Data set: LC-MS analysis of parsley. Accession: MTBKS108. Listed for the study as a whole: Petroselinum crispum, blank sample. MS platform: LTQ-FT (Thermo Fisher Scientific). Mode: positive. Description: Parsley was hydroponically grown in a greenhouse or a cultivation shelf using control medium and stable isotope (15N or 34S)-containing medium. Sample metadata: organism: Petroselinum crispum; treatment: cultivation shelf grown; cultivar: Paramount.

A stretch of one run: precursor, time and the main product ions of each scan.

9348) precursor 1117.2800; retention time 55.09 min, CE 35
BEGIN PEAKS
[379.085,47.58]
[488.453,100.00]
[586.069,18.95]
[870.347,19.57]
[928.370,22.91]
[936.433,29.83]
[955.708,38.70]
[1056.582,61.33]
[1073.258,26.68]
[1099.889,46.46]
END PEAKS

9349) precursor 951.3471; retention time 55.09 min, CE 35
BEGIN PEAKS
[271.070,33.96]
[433.222,7.51]
[519.253,100.00]
[685.367,6.08]
[703.387,6.44]
[933.353,9.56]
END PEAKS

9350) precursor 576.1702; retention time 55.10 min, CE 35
BEGIN PEAKS
[395.073,100.00]
[396.241,12.48]
[491.328,6.60]
[516.467,6.77]
[540.543,5.53]
[558.503,44.73]
[559.325,17.40]
END PEAKS

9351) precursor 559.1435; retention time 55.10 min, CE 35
BEGIN PEAKS
[313.124,23.07]
[384.409,11.74]
[395.376,25.27]
[397.044,40.94]
[472.737,11.98]
[473.982,20.03]
[500.555,17.48]
[517.413,31.37]
[529.476,14.10]
[543.267,100.00]
END PEAKS

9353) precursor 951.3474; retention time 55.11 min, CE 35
BEGIN PEAKS
[271.060,31.71]
[433.127,7.03]
[519.163,100.00]
[685.251,4.87]
[703.379,7.54]
[933.305,7.36]
END PEAKS

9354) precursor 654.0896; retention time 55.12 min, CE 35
BEGIN PEAKS
[271.064,100.00]
[272.057,79.74]
[273.085,72.56]
[519.185,26.83]
[520.343,53.42]
[521.266,96.83]
[522.244,12.98]
[567.201,14.59]
[607.784,11.99]
[635.317,22.16]
END PEAKS

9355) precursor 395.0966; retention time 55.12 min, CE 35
BEGIN PEAKS
[119.036,4.65]
[146.971,100.00]
[147.964,17.64]
[291.099,10.49]
[377.120,10.85]
[378.166,5.11]
END PEAKS

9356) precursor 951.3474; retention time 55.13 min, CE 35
BEGIN PEAKS
[271.071,30.57]
[433.079,6.71]
[519.141,100.00]
[520.246,4.83]
[685.435,4.21]
[703.356,5.03]
[933.298,7.78]
END PEAKS

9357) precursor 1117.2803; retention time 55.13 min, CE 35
BEGIN PEAKS
[528.005,31.42]
[546.942,24.38]
[567.212,24.37]
[587.901,24.08]
[619.383,31.08]
[791.251,23.99]
[854.692,33.03]
[956.714,100.00]
[1038.898,47.14]
[1100.583,30.22]
END PEAKS

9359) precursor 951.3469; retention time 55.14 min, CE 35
BEGIN PEAKS
[271.081,28.88]
[433.186,6.52]
[519.157,100.00]
[933.258,7.90]
END PEAKS

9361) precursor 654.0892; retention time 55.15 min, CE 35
BEGIN PEAKS
[271.058,100.00]
[272.087,82.13]
[273.176,67.43]
[435.277,10.88]
[519.132,19.14]
[520.214,31.93]
[521.172,95.70]
[522.228,11.91]
[607.963,12.21]
[635.231,15.09]
END PEAKS

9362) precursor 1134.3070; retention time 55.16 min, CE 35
BEGIN PEAKS
[521.363,14.51]
[597.528,16.92]
[604.483,23.02]
[754.371,34.40]
[809.905,17.16]
[954.470,18.97]
[1046.427,19.14]
[1047.883,14.48]
[1062.733,47.85]
[1115.784,100.00]
END PEAKS
